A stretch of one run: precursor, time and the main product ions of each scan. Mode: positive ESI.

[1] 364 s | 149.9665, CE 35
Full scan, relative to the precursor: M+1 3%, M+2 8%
> 122.0189 → 1.00
> 108.0805 → 0.85
> 78.9967 → 0.78
> 99.0031 → 0.64
> 42.0337 → 0.62
> 67.9346 → 0.47
> 45.0334 → 0.44
> 43.0177 → 0.43
> 132.0804 → 0.39
> 80.9922 → 0.38
> 56.0492 → 0.37
> 60.9863 → 0.36
> 124.0757 → 0.33
> 97.0076 → 0.31
> 132.0037 → 0.31
> 61.0105 → 0.31
> 79.0540 → 0.28
> 65.0383 → 0.28
> 90.9027 → 0.27

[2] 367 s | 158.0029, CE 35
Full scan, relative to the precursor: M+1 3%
> 78.9967 → 1.00
> 97.0073 → 0.96
> 106.9916 → 0.55
> 125.0021 → 0.23
> 60.9862 → 0.19
> 75.9351 → 0.07
> 63.0019 → 0.04
> 80.9448 → 0.04
> 56.9646 → 0.04

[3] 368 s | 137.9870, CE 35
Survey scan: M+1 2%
> 78.9495 → 1.00
> 114.9706 → 0.91
> 55.9342 → 0.42
> 96.9600 → 0.30
> 137.9865 → 0.18
> 81.0695 → 0.08
> 95.0852 → 0.05
> 67.0538 → 0.04

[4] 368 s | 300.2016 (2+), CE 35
> 283.1750 → 1.00
> 89.0594 → 0.90
> 133.0856 → 0.45
> 177.1119 → 0.13
> 195.1222 → 0.05
> 239.1485 → 0.04
> 143.0938 → 0.04

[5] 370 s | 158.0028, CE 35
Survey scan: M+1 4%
> 97.0073 → 1.00
> 78.9968 → 0.42
> 106.9916 → 0.22
> 125.0022 → 0.21
> 60.9862 → 0.09
> 75.9352 → 0.05

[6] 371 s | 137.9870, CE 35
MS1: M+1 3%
> 78.9494 → 1.00
> 114.9706 → 0.76
> 55.9342 → 0.47
> 96.9600 → 0.32
> 137.9865 → 0.16
> 81.0695 → 0.10
> 67.0539 → 0.04
> 65.0385 → 0.04

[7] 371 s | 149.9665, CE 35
> 107.0725 → 1.00
> 122.0189 → 0.95
> 99.0029 → 0.92
> 78.9968 → 0.90
> 108.0804 → 0.89
> 91.0541 → 0.79
> 42.0337 → 0.71
> 132.0804 → 0.61
> 97.0074 → 0.60
> 67.9347 → 0.52
> 95.0487 → 0.45
> 106.0649 → 0.43
> 45.0334 → 0.38
> 43.0177 → 0.38
> 94.0651 → 0.36
> 60.9863 → 0.34
> 52.0178 → 0.34
> 84.1189 → 0.32

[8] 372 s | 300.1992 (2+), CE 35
> 102.0910 → 1.00
> 193.1381 → 0.91
> 300.1986 → 0.77
> 123.1165 → 0.51
> 202.1069 → 0.41
> 216.1227 → 0.34
> 81.0696 → 0.24
> 159.0648 → 0.18
> 193.6397 → 0.15
> 84.0805 → 0.14
> 302.1959 → 0.13
> 145.0491 → 0.12
> 115.0386 → 0.11
> 99.0437 → 0.10
> 324.2164 → 0.06
> 416.2277 → 0.05
> 95.0853 → 0.05
> 345.2379 → 0.05
> 128.1066 → 0.04
> 283.1751 → 0.04

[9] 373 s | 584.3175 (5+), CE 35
> 791.9069 → 1.00
> 792.4079 → 0.98
> 792.9080 → 0.65
> 173.1280 → 0.46
> 626.6699 → 0.43
> 178.2873 → 0.39
> 627.0048 → 0.37
> 528.2733 → 0.35
> 793.4095 → 0.30
> 201.1229 → 0.29
> 645.6762 → 0.28
> 743.3806 → 0.26
> 169.1329 → 0.26
> 841.9419 → 0.25
> 627.3376 → 0.25
> 646.0118 → 0.23
> 155.0810 → 0.23
> 528.6070 → 0.22
> 669.6902 → 0.20
> 743.8817 → 0.19
> 197.1279 → 0.19
> 968.0107 → 0.19
> 841.4416 → 0.18
> 842.4447 → 0.18
> 693.3738 → 0.17
> 470.2545 → 0.16
> 470.5059 → 0.16
> 254.1489 → 0.15

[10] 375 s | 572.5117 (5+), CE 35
> 763.3967 → 1.00
> 763.8977 → 0.89
> 764.3979 → 0.47
> 173.1284 → 0.36
> 607.9981 → 0.34
> 607.6639 → 0.29
> 509.2672 → 0.29
> 608.3315 → 0.23
> 509.6013 → 0.22
> 201.1232 → 0.22
> 169.1334 → 0.22
> 627.0048 → 0.21
> 813.4315 → 0.20
> 812.9306 → 0.20
> 714.8701 → 0.18
> 626.6706 → 0.18
> 715.3715 → 0.16
> 456.2519 → 0.16
> 717.0485 → 0.15
> 228.1344 → 0.15
> 911.4932 → 0.14
> 716.7150 → 0.14
> 197.1283 → 0.13
> 627.3389 → 0.13
> 155.0814 → 0.13
> 650.6838 → 0.12
> 764.8983 → 0.12
> 455.7531 → 0.12

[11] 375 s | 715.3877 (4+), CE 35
> 763.3964 → 1.00
> 763.8973 → 0.91
> 910.9905 → 0.78
> 911.4922 → 0.77
> 940.0020 → 0.56
> 607.9979 → 0.52
> 173.1284 → 0.51
> 911.9926 → 0.50
> 939.5004 → 0.46
> 764.3975 → 0.45
> 811.4324 → 0.42
> 607.6636 → 0.40
> 201.1232 → 0.37
> 940.5035 → 0.35
> 811.0985 → 0.29
> 608.3318 → 0.28
> 169.1333 → 0.28
> 812.9305 → 0.27
> 811.7672 → 0.25
> 887.4745 → 0.25
> 715.3813 → 0.25
> 813.4315 → 0.24
> 912.4929 → 0.24
> 887.1414 → 0.23
> 519.7820 → 0.21
> 428.2499 → 0.21
> 764.8986 → 0.19
> 886.8071 → 0.19

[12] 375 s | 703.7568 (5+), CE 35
> 274.0921 → 1.00
> 953.8476 → 0.65
> 954.5148 → 0.52
> 954.1819 → 0.51
> 204.0865 → 0.51
> 763.8986 → 0.45
> 763.3974 → 0.43
> 953.5132 → 0.38
> 911.4932 → 0.38
> 910.9915 → 0.34
> 292.1030 → 0.31
> 186.0761 → 0.28
> 940.0040 → 0.27
> 173.1284 → 0.27
> 911.9943 → 0.26
> 1216.6465 → 0.26
> 126.0548 → 0.26
> 764.3995 → 0.24
> 939.5030 → 0.24
> 201.1233 → 0.22
> 607.9987 → 0.21
> 715.6385 → 0.18
> 607.6645 → 0.18
> 940.5043 → 0.18
> 954.8470 → 0.18
> 1217.1464 → 0.17
> 138.0548 → 0.16
> 716.1392 → 0.16

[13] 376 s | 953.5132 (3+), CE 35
> 953.5129 → 1.00
> 1216.6454 → 0.46
> 1217.1465 → 0.30
> 173.1283 → 0.29
> 1216.1437 → 0.27
> 201.1231 → 0.18
> 1075.0691 → 0.12
> 1074.5660 → 0.11
> 1075.5703 → 0.10
> 149.6157 → 0.10
> 228.1343 → 0.09
> 149.6054 → 0.08
> 1217.6479 → 0.07
> 149.6257 → 0.07
> 975.5217 → 0.07
> 763.3972 → 0.06
> 1010.5371 → 0.06
> 848.1148 → 0.05
> 300.1920 → 0.05
> 149.5959 → 0.05
> 1168.1165 → 0.05
> 763.8979 → 0.04
> 940.5057 → 0.04
> 1011.0409 → 0.04
> 939.5012 → 0.04
> 1167.6182 → 0.04
> 940.0036 → 0.04
> 1011.5414 → 0.04

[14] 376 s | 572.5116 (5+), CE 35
> 763.8978 → 1.00
> 763.3967 → 0.74
> 764.3978 → 0.67
> 607.9979 → 0.47
> 173.1279 → 0.38
> 509.6008 → 0.33
> 627.0048 → 0.32
> 608.3318 → 0.31
> 201.1227 → 0.28
> 715.3708 → 0.25
> 169.1329 → 0.24
> 813.4326 → 0.23
> 764.8998 → 0.23
> 456.2522 → 0.22
> 911.4951 → 0.21
> 178.2859 → 0.20
> 627.3386 → 0.20
> 607.6636 → 0.19
> 509.2666 → 0.17
> 812.9307 → 0.17
> 714.8699 → 0.17
> 813.9330 → 0.16
> 650.6835 → 0.16
> 717.0488 → 0.16
> 717.3825 → 0.15
> 155.0809 → 0.15
> 509.9344 → 0.15
> 228.1339 → 0.14

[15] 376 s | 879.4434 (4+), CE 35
> 1021.8747 → 1.00
> 274.0918 → 0.95
> 1021.5407 → 0.79
> 953.8473 → 0.68
> 1021.2061 → 0.67
> 953.5128 → 0.55
> 954.1817 → 0.54
> 1022.2089 → 0.45
> 1075.8920 → 0.41
> 1075.5609 → 0.41
> 1216.6459 → 0.40
> 292.1028 → 0.34
> 204.0863 → 0.33
> 173.1283 → 0.31
> 954.5143 → 0.30
> 1216.1442 → 0.29
> 1217.1467 → 0.27
> 1075.2238 → 0.26
> 186.0760 → 0.24
> 1076.2258 → 0.22
> 201.1230 → 0.22
> 1430.2673 → 0.22
> 763.3968 → 0.21
> 126.0547 → 0.21
> 766.6581 → 0.20
> 911.4933 → 0.20
> 766.1564 → 0.20
> 1430.7667 → 0.19

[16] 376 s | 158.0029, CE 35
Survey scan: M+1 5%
> 78.9967 → 1.00
> 97.0073 → 0.91
> 106.9916 → 0.51
> 125.0022 → 0.22
> 60.9862 → 0.20
> 75.9351 → 0.07
> 95.0853 → 0.05
> 63.0018 → 0.05
> 43.0177 → 0.04

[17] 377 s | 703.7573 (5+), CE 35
> 274.0918 → 1.00
> 954.1813 → 0.74
> 953.8475 → 0.49
> 763.8988 → 0.44
> 204.0863 → 0.43
> 953.5125 → 0.38
> 911.4930 → 0.38
> 763.3968 → 0.36
> 910.9918 → 0.36
> 940.0027 → 0.30
> 292.1029 → 0.28
> 173.1282 → 0.27
> 607.6642 → 0.24
> 954.5135 → 0.23
> 911.9918 → 0.23
> 715.8873 → 0.23
> 186.0758 → 0.23
> 201.1230 → 0.22
> 126.0547 → 0.21
> 715.6387 → 0.21
> 764.3994 → 0.20
> 766.6578 → 0.19
> 1216.1456 → 0.19
> 607.9979 → 0.18
> 939.5021 → 0.18
> 940.5032 → 0.17
> 138.0547 → 0.17
> 1217.1476 → 0.15

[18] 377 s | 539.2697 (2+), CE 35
> 120.0806 → 1.00
> 645.3297 → 0.57
> 574.2929 → 0.33
> 445.2511 → 0.29
> 320.1237 → 0.24
> 646.3325 → 0.13
> 758.4130 → 0.11
> 86.0963 → 0.10
> 175.1188 → 0.10
> 433.2073 → 0.09
> 504.2442 → 0.08
> 539.2685 → 0.08
> 453.2450 → 0.07
> 233.1647 → 0.07
> 575.2957 → 0.06
> 121.0839 → 0.05
> 405.2126 → 0.05
> 388.2297 → 0.05
> 446.2541 → 0.05
> 261.1595 → 0.04
> 158.0921 → 0.04
> 274.1182 → 0.04
> 127.0500 → 0.04

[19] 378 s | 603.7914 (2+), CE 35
> 645.3303 → 1.00
> 120.0806 → 0.65
> 603.7906 → 0.58
> 445.2514 → 0.41
> 574.2936 → 0.38
> 758.4137 → 0.27
> 646.3333 → 0.25
> 284.0875 → 0.22
> 403.1610 → 0.16
> 175.1189 → 0.15
> 302.0982 → 0.14
> 431.1558 → 0.14
> 544.2394 → 0.13
> 169.0606 → 0.12
> 562.2501 → 0.11
> 575.2957 → 0.10
> 759.4163 → 0.09
> 235.1077 → 0.08
> 88.0392 → 0.08
> 615.2760 → 0.07
> 86.0963 → 0.07
> 158.0923 → 0.07
> 421.1715 → 0.06
> 446.2542 → 0.06
> 449.1660 → 0.06
> 233.1648 → 0.06
> 102.0548 → 0.05
> 388.2299 → 0.05

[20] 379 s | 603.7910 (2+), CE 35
> 646.3336 → 1.00
> 120.0806 → 0.96
> 645.3308 → 0.90
> 445.2516 → 0.53
> 574.2938 → 0.43
> 575.2966 → 0.39
> 759.4172 → 0.36
> 284.0877 → 0.32
> 446.2541 → 0.30
> 647.3361 → 0.25
> 758.4147 → 0.22
> 175.1189 → 0.21
> 121.0839 → 0.20
> 403.1610 → 0.19
> 302.0983 → 0.19
> 431.1560 → 0.18
> 169.0606 → 0.17
> 605.2950 → 0.15
> 545.2431 → 0.14
> 544.2397 → 0.13
> 432.1591 → 0.12
> 88.0392 → 0.12
> 563.2534 → 0.11
> 595.2872 → 0.11
> 404.1643 → 0.10
> 562.2505 → 0.10
> 285.0909 → 0.10
> 235.1076 → 0.10

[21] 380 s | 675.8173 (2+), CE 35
> 675.8174 → 1.00
> 645.3310 → 0.41
> 758.4144 → 0.25
> 445.2516 → 0.20
> 574.2938 → 0.18
> 905.4819 → 0.13
> 120.0806 → 0.12
> 646.3338 → 0.10
> 145.0607 → 0.08
> 102.0548 → 0.08
> 175.1189 → 0.08
> 187.0713 → 0.08
> 759.4171 → 0.07
> 1077.5299 → 0.07
> 446.1516 → 0.07
> 274.1032 → 0.06
> 666.8129 → 0.06
> 706.3034 → 0.06
> 906.4857 → 0.05
> 428.1410 → 0.05
> 667.3138 → 0.05
> 593.2200 → 0.04
> 117.0657 → 0.04
> 575.2094 → 0.04
> 1078.5321 → 0.04
> 575.2967 → 0.03
> 1020.5095 → 0.03
> 284.0876 → 0.03

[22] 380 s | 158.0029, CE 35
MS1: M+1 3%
> 78.9967 → 1.00
> 97.0073 → 0.91
> 106.9916 → 0.55
> 60.9862 → 0.22
> 125.0022 → 0.21
> 95.0852 → 0.10
> 75.9351 → 0.09
> 67.0540 → 0.05

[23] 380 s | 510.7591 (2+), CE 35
> 235.1077 → 1.00
> 645.3307 → 0.52
> 263.1026 → 0.51
> 445.2516 → 0.35
> 574.2938 → 0.34
> 86.0963 → 0.33
> 376.1865 → 0.23
> 120.0806 → 0.23
> 758.4142 → 0.16
> 646.3335 → 0.13
> 175.1189 → 0.13
> 379.7112 → 0.10
> 236.1110 → 0.10
> 175.0866 → 0.10
> 447.2236 → 0.08
> 575.2970 → 0.08
> 759.4168 → 0.06
> 157.1334 → 0.06
> 510.7585 → 0.06
> 446.2545 → 0.06
> 158.0923 → 0.06
> 217.0971 → 0.05
> 264.1058 → 0.05
> 388.2302 → 0.05
> 243.1455 → 0.05
> 185.1284 → 0.05
> 129.1021 → 0.04

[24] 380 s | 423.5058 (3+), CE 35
> 411.4983 → 1.00
> 120.0803 → 0.65
> 411.8322 → 0.50
> 445.2514 → 0.39
> 175.1185 → 0.31
> 149.6165 → 0.30
> 556.2828 → 0.30
> 336.1217 → 0.26
> 149.6060 → 0.25
> 102.0546 → 0.24
> 405.4952 → 0.24
> 388.2299 → 0.21
> 149.6264 → 0.20
> 331.2083 → 0.18
> 417.5014 → 0.17
> 412.1658 → 0.17
> 185.1029 → 0.17
> 169.0602 → 0.16
> 327.1169 → 0.16
> 405.8290 → 0.16
> 274.1868 → 0.15
> 417.8353 → 0.14
> 149.5964 → 0.14
> 411.1659 → 0.11
> 194.6181 → 0.11
> 455.2361 → 0.11
> 129.1018 → 0.10
> 302.9266 → 0.10

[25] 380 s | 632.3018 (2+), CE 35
> 632.3008 → 1.00
> 645.3303 → 0.64
> 758.4138 → 0.32
> 445.2513 → 0.29
> 120.0806 → 0.28
> 574.2936 → 0.26
> 187.0713 → 0.21
> 159.0762 → 0.17
> 646.3331 → 0.16
> 141.0657 → 0.13
> 175.1189 → 0.12
> 905.4805 → 0.11
> 623.2956 → 0.11
> 619.2711 → 0.10
> 359.1194 → 0.09
> 759.4162 → 0.09
> 506.1877 → 0.07
> 244.0927 → 0.06
> 575.2959 → 0.06
> 906.4837 → 0.05
> 178.2868 → 0.05
> 623.7971 → 0.05
> 1077.5294 → 0.05
> 690.3073 → 0.05
> 102.0548 → 0.05
> 341.1088 → 0.05
> 233.1649 → 0.05
> 320.1239 → 0.04

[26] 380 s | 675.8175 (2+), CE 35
> 645.3301 → 1.00
> 646.3332 → 0.97
> 677.3208 → 0.77
> 759.4167 → 0.76
> 445.2512 → 0.66
> 120.0802 → 0.55
> 758.4134 → 0.52
> 574.2928 → 0.50
> 175.1185 → 0.44
> 575.2957 → 0.43
> 906.4847 → 0.42
> 102.0545 → 0.38
> 145.0603 → 0.37
> 446.2534 → 0.36
> 187.0708 → 0.35
> 667.3129 → 0.30
> 1078.5342 → 0.28
> 647.3357 → 0.28
> 178.2837 → 0.26
> 274.1028 → 0.23
> 178.2938 → 0.23
> 760.4189 → 0.23
> 667.8143 → 0.22
> 446.1521 → 0.20
> 117.0654 → 0.18
> 905.4838 → 0.18
> 1021.5095 → 0.17
> 284.0866 → 0.16

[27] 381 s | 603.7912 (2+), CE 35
> 647.3346 → 1.00
> 120.0802 → 0.85
> 178.2900 → 0.83
> 645.3301 → 0.81
> 605.2933 → 0.71
> 646.3327 → 0.67
> 1147.3016 → 0.45
> 1139.4893 → 0.41
> 509.6610 → 0.41
> 490.1517 → 0.37
> 884.1629 → 0.37
> 723.0498 → 0.37
> 990.6834 → 0.36
> 511.1844 → 0.35
> 887.5552 → 0.34
> 218.4208 → 0.34
> 208.2141 → 0.33
> 528.5865 → 0.33
> 88.0389 → 0.33
> 139.1403 → 0.33
> 247.9414 → 0.32
> 283.9805 → 0.31
> 121.0838 → 0.30
> 416.2520 → 0.30
> 145.8987 → 0.30
> 157.5133 → 0.28
> 268.8866 → 0.28
> 152.4826 → 0.27

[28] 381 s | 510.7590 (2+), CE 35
> 235.1076 → 1.00
> 646.3345 → 0.47
> 263.1024 → 0.47
> 86.0961 → 0.44
> 236.1110 → 0.41
> 445.2519 → 0.29
> 645.3325 → 0.29
> 120.0805 → 0.28
> 575.2980 → 0.26
> 178.2858 → 0.24
> 264.1058 → 0.24
> 574.2949 → 0.20
> 175.1187 → 0.19
> 647.3362 → 0.18
> 446.2545 → 0.17
> 376.1864 → 0.16
> 759.4185 → 0.15
> 377.1899 → 0.13
> 380.2123 → 0.12
> 158.0920 → 0.09
> 175.0865 → 0.08
> 157.1332 → 0.07
> 576.2996 → 0.07
> 448.2271 → 0.07
> 130.0649 → 0.06
> 243.1452 → 0.06
> 758.4127 → 0.06
> 237.1136 → 0.06

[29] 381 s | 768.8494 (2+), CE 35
> 768.8491 → 1.00
> 645.3308 → 0.24
> 445.2515 → 0.15
> 758.4146 → 0.15
> 905.4822 → 0.13
> 1077.5304 → 0.13
> 574.2936 → 0.11
> 759.8440 → 0.10
> 187.0713 → 0.09
> 175.1188 → 0.06
> 120.0806 → 0.06
> 675.8176 → 0.05
> 1020.5084 → 0.05
> 1078.5323 → 0.04
> 274.1032 → 0.04
> 141.0657 → 0.04
> 159.0762 → 0.04
> 460.1675 → 0.04
> 892.3669 → 0.04
> 760.3453 → 0.04
> 906.4849 → 0.04
> 646.3334 → 0.04
> 759.4175 → 0.03
> 313.1144 → 0.03
> 178.2888 → 0.03
> 632.2153 → 0.03
> 779.2831 → 0.03
> 256.0927 → 0.03

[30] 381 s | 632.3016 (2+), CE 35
> 149.6108 → 1.00
> 645.3312 → 0.99
> 646.3332 → 0.95
> 149.6210 → 0.85
> 445.2511 → 0.75
> 759.4152 → 0.73
> 120.0803 → 0.71
> 149.6009 → 0.64
> 187.0708 → 0.61
> 159.0760 → 0.52
> 574.2929 → 0.50
> 149.6304 → 0.47
> 175.1188 → 0.44
> 633.8054 → 0.44
> 446.2541 → 0.43
> 141.0654 → 0.40
> 758.4132 → 0.38
> 906.4855 → 0.37
> 178.2887 → 0.32
> 575.2928 → 0.31
> 359.1191 → 0.31
> 623.7963 → 0.28
> 149.5918 → 0.25
> 149.6394 → 0.24
> 760.4200 → 0.24
> 244.0924 → 0.22
> 149.5832 → 0.21
> 149.5740 → 0.20

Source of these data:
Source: Homo sapiens
MS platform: Thermo Orbitrap Fusion Lumos Tribrid
Clinical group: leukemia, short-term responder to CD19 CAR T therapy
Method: reversed-phase positive
Treatment: CD19 CAR T cell therapy
Material: bone marrow serum
Time: day 28 after CAR T infusion
Run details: outcome: Short term responders
Data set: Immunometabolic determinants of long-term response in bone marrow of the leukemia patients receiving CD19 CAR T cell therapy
